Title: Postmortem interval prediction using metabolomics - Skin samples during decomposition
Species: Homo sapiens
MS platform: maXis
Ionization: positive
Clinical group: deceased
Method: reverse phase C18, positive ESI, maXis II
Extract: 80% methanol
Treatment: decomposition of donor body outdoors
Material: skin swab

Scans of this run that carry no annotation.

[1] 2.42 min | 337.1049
strong (>30%): 137.090 159.078 187.100 215.077 266.985 275.059 319.131 335.182

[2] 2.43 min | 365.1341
strong (>30%): 365.132
medium (5-30%): 136.055 217.058 243.102 246.016 355.209 359.249
weak (<5%): 245.089

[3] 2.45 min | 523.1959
strong (>30%): 337.105
medium (5-30%): 163.118 181.045 208.096 210.071 250.013 308.081 310.042 311.256 313.161 325.152 331.222 336.999 337.408 338.111 345.074 354.109 435.159

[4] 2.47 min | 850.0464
strong (>30%): 807.990
medium (5-30%): 246.155 391.076 397.003 411.967 431.923 449.973 451.965 485.930 523.971 563.928 563.968 610.188 675.956 676.976 687.265 691.210 809.013

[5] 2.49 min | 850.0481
strong (>30%): 807.930 807.997
medium (5-30%): 232.938 297.908 299.936 313.194 327.011 359.954 360.897 434.957 442.053 563.969 567.289 675.980 808.978 809.021 810.019 850.044

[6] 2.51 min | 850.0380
strong (>30%): 563.971 807.994 809.008
medium (5-30%): 216.957 225.927 230.935 267.963 360.927 387.040 431.907 459.961 497.109 592.135 675.950 675.988 807.771 807.834 808.973

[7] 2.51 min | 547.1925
strong (>30%): 233.079 337.101 338.097
medium (5-30%): 95.084 197.021 209.111 234.074 235.090 251.095 266.097 280.034 280.091 284.128 300.894 339.095 379.146 435.175 530.199

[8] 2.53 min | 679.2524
strong (>30%): 337.109 365.136
medium (5-30%): 171.937 337.040 337.155 338.114 339.114 366.135 379.049
weak (<5%): 303.061 316.117 325.178 367.152 421.082 421.222 465.096 607.188 639.875

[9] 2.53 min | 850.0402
strong (>30%): 807.916 808.000
medium (5-30%): 166.020 225.940 248.917 268.935 320.881 368.961 431.916 522.937 656.987 675.980 807.695 807.814 808.949 809.024 809.990 850.029

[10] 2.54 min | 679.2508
strong (>30%): 337.104 365.139
medium (5-30%): 338.111 366.129 367.130
weak (<5%): 109.069 159.086 338.075 339.112 339.143 339.176 356.184 359.961 363.816 363.905 364.901 368.183 509.157

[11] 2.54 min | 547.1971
strong (>30%): 337.105
medium (5-30%): 209.065 223.088 233.080 250.046 261.116 281.128 283.100 299.111 307.130 311.091 313.200 335.164 336.968 337.017 338.087 349.111 409.073

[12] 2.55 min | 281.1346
strong (>30%): 99.113 125.145 127.069 137.133 149.002 165.100 185.129 187.112 222.020 245.183 281.133
medium (5-30%): 263.235 265.111 265.209

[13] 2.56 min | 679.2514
strong (>30%): 337.093 365.139
medium (5-30%): 126.066 222.078 263.033 338.094 366.144 367.132 367.184 491.080
weak (<5%): 105.041 182.060 271.157 272.735 335.097 397.074 429.946 443.198

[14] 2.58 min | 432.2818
strong (>30%): 415.252
medium (5-30%): 105.025 117.074 117.093 133.084 174.157 185.117 197.045 212.957 225.111 233.023 233.073 277.101 299.183 397.199 416.258 417.244
weak (<5%): 195.122

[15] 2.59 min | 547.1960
strong (>30%): 337.106 338.114
medium (5-30%): 133.099 204.067 233.020 233.068 235.078 248.928 281.137 307.043 335.069 337.022 339.114 365.109 397.197 511.109
weak (<5%): 172.128 340.060

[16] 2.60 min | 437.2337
strong (>30%): 437.229
medium (5-30%): 248.060 256.033 285.135 337.102 419.090 435.061 435.253
weak (<5%): 197.914 271.116 295.064 390.132

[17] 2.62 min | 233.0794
strong (>30%): 233.082
medium (5-30%): 92.925 112.038 213.983

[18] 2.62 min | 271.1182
strong (>30%): 271.119
medium (5-30%): 97.099 105.022 173.074 212.101 229.216 250.076 252.158 254.105

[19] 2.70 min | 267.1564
strong (>30%): 267.155
medium (5-30%): 97.043 190.057 192.076 209.083 223.135 249.093 249.109 249.143 250.115 250.151
weak (<5%): 75.944 193.079 251.166 265.139

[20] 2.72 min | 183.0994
strong (>30%): 183.103
medium (5-30%): 164.108

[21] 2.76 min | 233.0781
strong (>30%): 105.033 121.034 174.044 185.159 197.104 215.015 231.106

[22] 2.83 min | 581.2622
strong (>30%): 265.107 267.161 337.101
medium (5-30%): 116.073 168.073 245.077 265.136 277.066 291.002 300.127 310.132 319.098 337.054 338.106 365.140 378.128 446.181 559.236

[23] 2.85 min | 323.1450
strong (>30%): 229.059 323.147
medium (5-30%): 215.034 224.108 283.255 305.138

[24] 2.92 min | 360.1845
strong (>30%): 163.076
medium (5-30%): 106.006 163.030 168.083 171.050 181.090 207.063 230.010 285.119 287.130 306.037 311.088 341.223 343.214

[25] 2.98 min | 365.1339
strong (>30%): 101.062 105.039 133.068 136.055 177.088 201.071 205.166 210.168 255.177 301.140 306.133 309.216 327.135 343.031 349.192 361.207 363.159 363.218

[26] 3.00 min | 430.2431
strong (>30%): 216.124 430.239
medium (5-30%): 99.038 135.091 159.064 160.048 160.068 160.993 181.050 183.123 197.027 209.142 217.134 219.090 245.141 265.120 302.107 319.135

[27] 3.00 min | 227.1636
strong (>30%): 99.047 109.103 127.115 209.149
medium (5-30%): 106.037 111.073 112.079 125.094 127.079 127.094 131.080 133.103 135.073 150.142 169.090 189.112 191.138 209.190

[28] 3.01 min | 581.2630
strong (>30%): 267.153
medium (5-30%): 208.107 238.107 245.114 249.153 261.003 262.045 265.138 266.994 268.158 293.146 317.049 317.079 337.112 337.185 340.074 578.198 579.220

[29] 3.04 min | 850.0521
strong (>30%): 808.004 809.025 850.049
medium (5-30%): 194.215 219.109 227.921 230.924 270.994 301.079 331.220 347.994 348.968 370.983 379.181 543.964 635.954 675.945 675.993

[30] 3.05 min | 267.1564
strong (>30%): 209.122 267.156
medium (5-30%): 123.085 125.060 143.104 149.061 163.103 183.048 187.123 193.067 206.095 210.108 231.170 237.103 249.089 249.123 251.197 265.140

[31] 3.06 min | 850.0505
strong (>30%): 807.923 807.969 808.013
medium (5-30%): 175.990 289.093 299.925 359.187 583.951 603.213 604.215 635.934 675.978 697.004 807.874 808.926 809.011 810.005 850.047

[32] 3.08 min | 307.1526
strong (>30%): 307.153
medium (5-30%): 109.066 181.124 193.107 193.176 205.129 252.170 254.168 261.199 284.032 289.154 305.098 305.169

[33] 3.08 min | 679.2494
strong (>30%): 337.108 365.138
medium (5-30%): 177.109 227.118 319.110 337.032 338.097 354.792 364.100 366.145 367.149 368.128
weak (<5%): 205.121 368.158 395.248 396.201 473.106 575.326

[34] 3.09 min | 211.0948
strong (>30%): 149.058 211.093
medium (5-30%): 95.051 105.032 133.077 149.039 150.058 153.025 164.110 167.070 175.148 192.112 195.099 195.131

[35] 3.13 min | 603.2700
strong (>30%): 263.081 415.163
medium (5-30%): 181.046 209.044 227.056 237.017 245.033 245.066 263.038 281.089 291.119 337.125 365.138 399.158 415.050 416.155 417.183 433.179

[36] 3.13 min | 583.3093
strong (>30%): 395.204 396.209
medium (5-30%): 105.038 157.089 212.166 267.125 270.131 289.104 323.103 337.103 353.160 379.152 393.189 397.202 411.190 425.170 471.233 529.136

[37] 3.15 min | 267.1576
strong (>30%): 107.055 108.050 125.045 137.132 141.085 149.064 163.075 167.107 168.109 187.081 206.074 209.122 211.099 248.250 249.068 249.107 249.153 265.143

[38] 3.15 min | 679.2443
strong (>30%): 337.101 365.132
medium (5-30%): 338.111 339.114 365.220 366.087 366.139 367.160 397.172
weak (<5%): 131.089 203.103 248.101 281.067 309.170 337.171 353.193 364.113 373.043

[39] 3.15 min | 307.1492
strong (>30%): 307.145
medium (5-30%): 118.081 123.079 162.080 202.113 233.117 243.101 247.067 249.989 267.026 267.077 288.077 289.142 291.102 291.166 292.126 302.081 305.146

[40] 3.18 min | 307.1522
strong (>30%): 111.043 113.057 119.935 121.044 127.068 135.118 193.125 209.031 213.053 214.781 229.086 229.138 243.013 258.990 265.211 275.102 288.117 291.111

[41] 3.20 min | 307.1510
strong (>30%): 307.151
medium (5-30%): 95.083 121.069 177.002 204.138 211.059 214.993 221.065 269.133 286.107 289.187 291.161 305.104
weak (<5%): 171.091 191.148 229.107 230.134 254.138

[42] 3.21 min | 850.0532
strong (>30%): 807.995 850.049
medium (5-30%): 231.913 245.061 258.964 299.927 319.912 338.938 373.010 509.187 524.966 675.986 705.006 759.232 807.882 808.961 809.016 809.951

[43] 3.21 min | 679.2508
strong (>30%): 337.102 365.138
medium (5-30%): 338.112 366.147
weak (<5%): 229.120 275.088 287.079 333.795 335.168 341.162 363.132 365.006 367.075 367.139 371.213 395.164 442.143 647.245

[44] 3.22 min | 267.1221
strong (>30%): 99.045 111.080 155.133 167.074 168.108 174.061 178.080 209.117 220.128 232.107 232.141 250.096 250.189 263.081
medium (5-30%): 105.031 251.231

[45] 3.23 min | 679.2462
strong (>30%): 337.106 365.135
medium (5-30%): 175.115 338.111 365.043 365.204 366.084 366.135 367.131 367.171 367.195
weak (<5%): 243.095 268.059 279.171 335.175 351.177 363.167 364.198

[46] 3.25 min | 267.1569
strong (>30%): 267.156
medium (5-30%): 106.037 108.062 121.096 143.075 155.107 171.100 193.082 205.098 209.084 209.129 221.009 223.126 241.015 245.048 249.158 263.057 265.099

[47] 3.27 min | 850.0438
strong (>30%): 807.989
medium (5-30%): 182.083 184.071 209.130 217.121 236.975 245.936 247.899 277.153 342.132 344.158 347.198 563.935 675.957 759.244 807.898 809.012 810.014

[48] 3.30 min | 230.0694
strong (>30%): 105.034 160.993 215.023
medium (5-30%): 107.038 145.020 149.057 150.065 151.067 169.129 175.104 178.998 181.037 197.009 207.058 212.102 213.111 216.001 216.026

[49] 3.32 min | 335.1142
strong (>30%): 105.034 149.061 150.069 161.000 163.975 181.042 197.013 200.765 215.024 225.018 247.092 267.050 285.058 299.091 316.130 318.193 319.189 333.172

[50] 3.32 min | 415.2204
strong (>30%): 233.079
medium (5-30%): 116.076 127.078 151.036 157.091 165.096 174.134 177.158 211.105 233.042 245.079 247.166 257.091 279.105 287.133 333.302 363.177 413.280

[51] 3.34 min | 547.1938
strong (>30%): 337.103
medium (5-30%): 233.061 338.109
weak (<5%): 181.051 184.946 185.125 211.142 213.142 234.090 335.159 338.004 339.090 339.117 339.172 340.308 373.045 378.053 530.322

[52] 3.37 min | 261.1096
strong (>30%): 141.090 159.065 163.105 167.066 181.106 187.117 187.135 200.200 211.054 215.010 227.125 227.147 242.153 243.151 243.216 259.108
medium (5-30%): 244.942

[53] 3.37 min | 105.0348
strong (>30%): 105.034
medium (5-30%): 105.070
weak (<5%): 105.290

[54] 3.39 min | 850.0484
strong (>30%): 808.000
medium (5-30%): 175.982 236.973 248.919 329.187 412.932 456.926 541.743 563.970 655.919 655.968 675.895 675.997 693.974 807.541 807.658 809.010 850.048

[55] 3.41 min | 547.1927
strong (>30%): 337.102 338.110
medium (5-30%): 233.078 335.171 335.185 336.165 337.016 337.163
weak (<5%): 107.055 217.091 233.029 233.043 258.953 265.106 265.131 334.150 335.102 544.245

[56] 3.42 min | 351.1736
strong (>30%): 139.074 149.042 152.042 156.139 181.088 203.026 251.118 263.151 310.069 319.160 329.089 332.230 333.165 333.188 333.219 334.179 335.246 349.158

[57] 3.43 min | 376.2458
strong (>30%): 105.030 135.079 149.060 195.122 211.155 217.146 231.062 244.210 297.137 357.200 357.266 359.065
medium (5-30%): 167.097 179.103 189.101 261.171 265.116 331.219

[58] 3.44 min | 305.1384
strong (>30%): 305.136
medium (5-30%): 133.074 137.092 171.134 211.170 231.167 241.138 246.175 259.096 263.067 281.050 283.020 287.162 289.187 303.153
weak (<5%): 217.070

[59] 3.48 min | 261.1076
strong (>30%): 105.039 137.134 163.069 243.174
medium (5-30%): 259.196

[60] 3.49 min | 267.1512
strong (>30%): 92.058 99.041 101.058 120.086 137.136 152.032 160.043 173.114 179.106 185.121 212.039 224.085 231.132 243.062 251.195
medium (5-30%): 119.083 209.109 211.068

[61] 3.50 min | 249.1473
strong (>30%): 249.145
medium (5-30%): 197.092 197.132 230.147
weak (<5%): 190.121 221.072 231.096

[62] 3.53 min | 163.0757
strong (>30%): 163.078
medium (5-30%): 105.035 106.031 119.001
weak (<5%): 115.052

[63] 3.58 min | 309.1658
strong (>30%): 95.087 109.060 227.023 273.120 289.108 309.167
medium (5-30%): 105.071 121.062 159.080 189.095 195.137 257.189 263.075 263.185 275.206 289.174 307.155 307.187

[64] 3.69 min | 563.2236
strong (>30%): 337.103
medium (5-30%): 249.113 337.038 338.107
weak (<5%): 211.129 248.999 251.119 335.193 336.954 337.169 337.330 338.019 339.156 355.084 365.180 392.257 393.230 485.121

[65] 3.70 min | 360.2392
strong (>30%): 163.026 163.070 326.166
medium (5-30%): 100.040 105.033 111.078 125.091 178.133 196.104 196.158 251.110 253.170 281.161 315.073 325.199 343.156 344.138 344.219

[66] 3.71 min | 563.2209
strong (>30%): 337.099
medium (5-30%): 163.139 173.128 195.132 227.130 247.093 252.077 252.132 267.138 299.074 316.261 337.190 338.111 353.122 465.210 505.173 512.126 561.325

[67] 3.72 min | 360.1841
strong (>30%): 151.080 163.074
medium (5-30%): 139.111 147.040 163.101 164.057 170.134 172.053 174.144 214.080 214.992 287.116 307.147 309.196 329.156 341.186 358.141 358.194

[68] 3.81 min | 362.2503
strong (>30%): 163.073 187.124 189.117 196.123 214.132 362.255
medium (5-30%): 105.039 107.011 142.160 159.110 197.076 209.127 215.147 217.159 287.112 333.108 340.204 343.059

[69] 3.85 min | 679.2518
strong (>30%): 337.104 365.133
medium (5-30%): 91.056 335.183 336.187 337.175 338.112 365.190 366.085 366.133 367.151 367.207
weak (<5%): 95.066 291.150 337.030 339.124 351.232 425.752

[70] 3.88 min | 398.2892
strong (>30%): 398.290
medium (5-30%): 89.054 99.046 112.059 123.081 162.000 196.149 203.067 204.106 237.155 243.137 266.143 267.193 279.056 283.138 284.185 382.207 396.272

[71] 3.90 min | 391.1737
strong (>30%): 391.175
medium (5-30%): 113.065 163.108 189.102 191.070 213.111 227.093 231.115 262.124 263.096 289.123 293.304 347.182 371.074 373.220 374.224 374.278 375.242

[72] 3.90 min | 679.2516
strong (>30%): 337.104 365.133
medium (5-30%): 243.102 278.210 338.074 338.106 339.108 363.144 366.124 366.160 465.161
weak (<5%): 177.087 206.012 209.113 269.047 435.231 460.112 485.071

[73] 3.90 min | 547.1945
strong (>30%): 233.076 337.104
medium (5-30%): 145.101 199.027 231.084 233.053 253.081 265.145 333.135 335.153 337.043 338.008 338.101 339.060 339.178 391.214 421.131 544.265

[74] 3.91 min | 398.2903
strong (>30%): 82.076 112.078 125.089 137.096 149.101 153.093 157.123 162.095 163.084 173.083 181.127 199.087 199.148 277.139 284.172 285.073 313.053 396.281
